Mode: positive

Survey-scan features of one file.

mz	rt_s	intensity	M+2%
100.511	274	1.1e1	-
609.183	275	4.2e1	-
111.984	275	1.7e1	-
110.019	275	1.0e1	-
102.092	276	2.4e1	-
154.997	276	2.4e1	-
128.954	276	5.2e1	-
158.005	276	1.6e1	-
378.094	277	2.1e1	-
130.969	277	5.0e1	-
356.235	278	2.3e1	-
639.166	278	5.2e1	-
186.958	278	2.8e1	-
543.185	279	5.9e1	-
593.162	279	5.7e1	-
137.060	279	4.4e1	-
559.165	279	2.2e1	-
556.096	279	1.6e1	-
787.197	280	4.8e1	-
111.987	280	1.5e1	-
344.262	281	2.9e1	-
287.130	281	1.3e1	-
433.111	281	1.0e1	-
289.988	282	3.1e1	-
318.188	282	2.9e1	-
110.021	283	1.9e1	-
448.118	284	4.2e1	-
735.906	284	2.1e1	-
544.065	284	2.2e1	-
171.995	285	1.0e1	-
316.042	285	1.1e1	-
102.090	286	1.8e1	-
112.017	288	1.4e1	-
114.971	288	1.0e1	-
577.161	289	5.4e1	-
158.006	289	1.5e1	-
334.989	290	2.2e1	-
855.146	291	2.7e1	-
779.188	291	2.3e1	-
805.232	291	3.7e1	-
678.085	291	1.8e1	-
1564.360	292	5.3e1	-
809.149	292	2.1e1	-
1595.374	292	3.5e1	-
770.205	293	5.2e1	-
793.208	293	5.0e1	-
782.664	293	3.4e1	-
649.095	293	3.3e1	-
414.075	293	2.2e1	-
784.178	293	1.5e1	-
819.201	293	1.3e1	-
479.123	294	2.3e1	-
111.020	295	4.4e1	-
624.281	295	3.0e1	-
169.976	295	1.7e1	-
595.175	295	6.0e1	-
578.164	295	2.4e1	-
111.987	295	1.7e1	-
110.016	295	1.5e1	-
175.152	296	5.5e1	-
449.171	296	1.1e1	-
677.210	296	2.6e1	-
305.064	296	1.0e1	-
595.166	297	5.4e1	-
596.179	297	1.7e1	-
331.160	298	3.4e1	-
158.001	298	1.5e1	-
624.286	299	4.1e1	-
757.205	299	1.0e1	-
169.980	299	1.3e1	-
128.954	301	4.8e1	-
189.091	301	2.9e1	-
102.093	301	2.3e1	-
112.015	301	2.0e1	-
193.088	301	1.4e1	-
547.145	301	1.0e1	-
739.110	302	1.1e1	-
594.281	302	2.8e1	-
655.189	303	3.5e1	-
114.971	303	1.3e1	-
131.090	304	1.6e1	-
154.994	304	2.5e1	-
169.977	304	1.5e1	-
163.066	306	1.0e1	-
447.182	306	3.9e1	-
127.038	306	1.6e1	-
177.056	307	2.5e1	-
594.263	307	2.4e1	-
102.094	307	2.2e1	-
145.935	307	1.2e1	-
102.090	307	2.0e1	-
128.955	308	6.0e1	-
789.219	308	1.7e1	-
186.960	308	3.3e1	-
111.988	308	2.0e1	-
112.016	308	1.8e1	-
569.193	308	1.4e1	-
655.196	309	1.7e1	-
607.175	311	1.4e1	-
520.202	312	4.4e1	-
182.986	312	1.6e1	-
159.961	313	1.1e1	-
550.248	314	2.3e1	-
778.279	314	1.8e1	-
110.019	314	1.6e1	-
112.960	314	1.3e1	-
263.979	314	3.5e1	-
105.035	315	3.3e1	-
100.510	315	1.3e1	-
156.967	315	1.0e1	-
862.196	316	1.3e1	-
158.004	317	1.3e1	-
589.077	317	2.7e1	-
159.966	317	1.2e1	-
592.056	318	5.4e1	-
633.094	318	2.9e1	-
330.074	318	2.3e1	-
1017.247	318	1.9e1	-
590.092	318	1.7e1	-
522.256	318	5.3e1	-
757.213	318	4.7e1	-
771.209	319	2.9e1	-
999.247	319	2.6e1	-
1000.266	319	1.7e1	-
1009.207	319	3.9e1	-
112.964	319	1.5e1	-
182.979	320	1.8e1	-
156.972	320	9.9e0	-
799.177	320	3.9e1	-
351.072	321	3.2e1	-
307.099	321	1.1e1	-
195.140	321	6.6e1	-
111.983	321	2.2e1	-
114.973	321	1.2e1	-
477.105	322	1.3e1	-
115.967	324	1.6e1	-
112.957	324	1.4e1	-
182.971	325	1.1e1	-
112.016	325	2.8e1	-
520.237	325	2.5e1	-
171.996	326	1.6e1	-
186.960	326	3.7e1	-
111.987	326	2.1e1	-
115.963	326	1.5e1	-
102.093	327	2.4e1	-
159.970	327	1.6e1	-
158.005	327	1.1e1	-
130.011	328	1.2e1	-
139.984	328	1.4e1	-
509.143	329	1.9e1	-
331.084	330	4.3e1	-
745.208	331	3.5e1	-
145.932	331	1.4e1	-
772.215	331	6.0e1	-
714.201	331	2.5e1	-
115.968	331	1.5e1	-
491.131	332	2.2e1	-
790.157	332	1.4e1	-
653.194	332	1.1e1	-
829.169	332	1.3e1	-
715.201	333	3.8e1	-
592.213	334	2.5e1	-
511.173	334	1.2e1	-
111.527	334	1.0e1	-
596.309	334	1.8e1	-
158.004	336	1.5e1	-
110.018	336	1.9e1	-
491.120	338	1.7e1	-
720.226	338	4.2e1	-
100.512	338	1.1e1	-
563.297	339	2.4e1	-
143.960	339	1.2e1	-
803.236	339	3.5e1	-
771.239	340	2.8e1	-
111.985	340	2.2e1	-
112.957	340	1.6e1	-
169.988	341	1.2e1	-
743.217	343	2.1e1	-
171.997	343	1.3e1	-
579.139	344	6.3e1	-
515.258	344	3.6e1	-
102.016	344	1.1e1	-
711.203	344	1.8e1	-
128.953	345	5.0e1	-
331.089	347	3.9e1	-
110.022	347	1.7e1	-
156.970	347	1.3e1	-
451.261	348	2.8e1	-
112.018	348	2.5e1	-
433.236	348	1.3e1	-
112.961	348	1.1e1	-
186.959	349	3.4e1	-
115.966	349	1.9e1	-
110.017	349	1.6e1	-
158.005	349	1.3e1	-
165.024	351	1.6e1	-
139.041	354	6.3e1	-
329.988	354	6.1e1	-
182.975	354	1.8e1	-
100.510	354	1.3e1	-
121.032	354	4.0e1	-
233.991	354	3.3e1	-
112.015	354	2.6e1	-
527.163	355	1.8e1	-
128.954	356	6.2e1	-
358.147	356	3.6e1	-
115.963	357	1.5e1	-
201.008	358	1.5e1	-
115.967	358	1.4e1	-
186.963	359	3.9e1	-
1123.090	359	1.4e1	-
211.136	360	4.2e1	-
111.985	360	2.3e1	-
169.977	360	1.6e1	-
201.011	361	1.3e1	-
776.223	363	1.9e1	-
111.522	363	1.1e1	-
117.937	364	1.5e1	-
185.984	364	1.0e1	-
111.990	364	1.6e1	-
156.977	365	1.4e1	-
750.247	365	1.2e1	-
143.964	366	1.4e1	-
117.966	366	1.2e1	-
102.094	367	2.1e1	-
169.981	367	1.5e1	-
139.988	368	1.4e1	-
114.971	368	1.1e1	-
817.239	368	1.1e1	-
169.978	369	1.6e1	-
211.130	369	1.3e1	-
102.091	369	1.5e1	-
128.952	370	5.7e1	-
154.999	370	2.3e1	-
184.984	370	1.2e1	-
143.967	371	1.0e1	-
110.019	371	2.2e1	-
100.509	372	1.6e1	-
158.005	372	1.5e1	-
241.207	373	2.1e1	-
115.971	373	1.8e1	-
557.168	374	6.1e1	-
271.191	375	1.5e1	-
171.998	375	1.2e1	-
111.984	376	2.6e1	-
156.977	376	1.2e1	-
169.981	376	1.8e1	-
110.020	377	2.4e1	-
331.089	377	2.4e1	-
159.972	377	1.2e1	-
145.926	378	1.1e1	-
432.140	379	1.3e1	-
481.321	379	6.2e1	-
399.204	379	5.8e1	-
301.255	380	5.6e1	-
115.970	380	1.6e1	-
457.116	381	2.5e1	-
155.002	381	2.2e1	-
111.985	381	2.2e1	-
112.959	381	1.7e1	-
442.270	382	3.2e1	-
475.128	382	1.7e1	-
139.987	382	1.3e1	-
241.204	382	1.2e1	-
186.958	382	3.7e1	-
778.235	384	5.8e1	-
154.993	384	2.3e1	-
143.959	384	1.3e1	-
807.697	384	1.2e1	-
547.298	385	5.3e1	-
281.234	385	3.6e1	-
255.213	385	3.3e1	-
806.708	385	1.4e1	-
159.121	386	1.0e1	-
112.015	386	3.1e1	-
145.929	387	1.6e1	-
171.998	387	1.5e1	-
195.139	387	2.6e1	-
114.975	387	1.7e1	-
201.008	387	1.4e1	-
139.991	388	1.6e1	-
166.090	388	3.8e1	-
115.966	388	2.0e1	-
100.509	388	2.0e1	-
669.192	388	1.6e1	-
419.101	389	5.4e1	-
269.142	389	2.0e1	-
117.962	389	1.1e1	-
114.972	389	1.3e1	-
128.953	390	6.4e1	-
143.963	392	1.6e1	-
258.897	392	1.1e1	-
186.959	393	5.7e1	-
114.976	393	2.0e1	-
158.007	394	1.5e1	-
154.999	394	3.0e1	-
128.956	395	5.7e1	-
241.892	396	1.0e1	-
549.307	397	6.5e1	-
801.298	397	2.7e1	-
800.296	398	2.9e1	-
128.954	399	6.1e1	-
159.971	399	1.5e1	-
112.954	402	1.6e1	-
111.521	402	1.2e1	-
102.092	403	2.2e1	-
182.985	403	1.9e1	-
158.003	403	1.5e1	-
156.972	405	1.2e1	-
155.000	406	3.4e1	-
112.959	406	1.5e1	-
169.979	406	1.4e1	-
114.968	406	1.1e1	-
100.508	406	2.2e1	-
285.175	408	5.2e1	-
145.930	409	1.5e1	-
154.996	411	2.6e1	-
114.969	411	1.6e1	-
169.982	413	1.9e1	-
117.959	414	1.0e1	-
186.961	414	5.0e1	-
143.958	415	1.3e1	-
182.983	416	2.0e1	-
115.965	416	2.0e1	-
159.971	416	1.7e1	-
139.993	417	1.6e1	-
111.521	418	1.2e1	-
100.509	419	2.1e1	-
142.962	419	1.0e1	-
557.167	420	2.6e1	-
616.291	420	1.1e1	-
112.961	421	1.6e1	-
497.150	422	4.7e1	-
182.988	422	1.3e1	-
117.963	422	1.2e1	-
201.011	422	1.6e1	-
186.960	424	4.2e1	-
430.008	424	1.7e1	-
145.938	424	1.6e1	-
330.073	425	2.2e1	-
115.966	425	1.9e1	-
114.975	425	1.3e1	-
111.985	425	2.5e1	-
185.985	426	1.3e1	-
549.139	427	1.4e1	-
1092.523	429	2.6e1	-
682.226	429	1.1e1	-
365.141	429	6.3e1	-
385.159	429	6.0e1	-
374.294	429	4.5e1	-
133.101	429	2.6e1	-
717.368	429	1.8e1	-
171.998	429	1.3e1	-
360.278	430	4.8e1	-
235.171	430	4.1e1	-
708.381	430	3.1e1	-
196.146	430	2.7e1	-
121.101	430	1.2e1	-
159.119	430	4.8e1	-
307.094	430	4.2e1	-
135.116	430	3.1e1	-
775.278	430	1.5e1	-
557.169	431	2.9e1	-
111.984	432	2.2e1	-
497.151	433	3.1e1	-
115.967	433	2.0e1	-
598.337	434	1.2e1	-
114.978	434	1.3e1	-
112.017	435	4.8e1	-
425.190	435	1.6e1	-
102.090	436	1.6e1	-
169.979	436	1.4e1	-
111.981	436	2.5e1	-
158.002	436	1.5e1	-
117.966	436	1.2e1	-
115.970	438	2.0e1	-
102.093	438	1.7e1	-
100.512	438	1.5e1	-
184.981	438	1.3e1	-
130.969	440	6.4e1	-
171.993	440	1.4e1	-
186.963	443	4.8e1	-
114.971	444	1.4e1	-
127.039	445	1.2e1	-
111.986	447	2.5e1	-
115.966	447	2.0e1	-
158.002	447	1.7e1	-
169.982	447	1.6e1	-
182.982	448	1.9e1	-
111.524	448	1.1e1	-
186.960	448	4.9e1	-
130.009	448	1.3e1	-
159.965	450	1.8e1	-
112.017	451	4.6e1	-
142.965	451	1.2e1	-
251.132	451	1.3e1	-
238.068	452	5.8e1	-
211.133	452	3.2e1	-
193.123	452	1.3e1	-
111.521	452	1.1e1	-
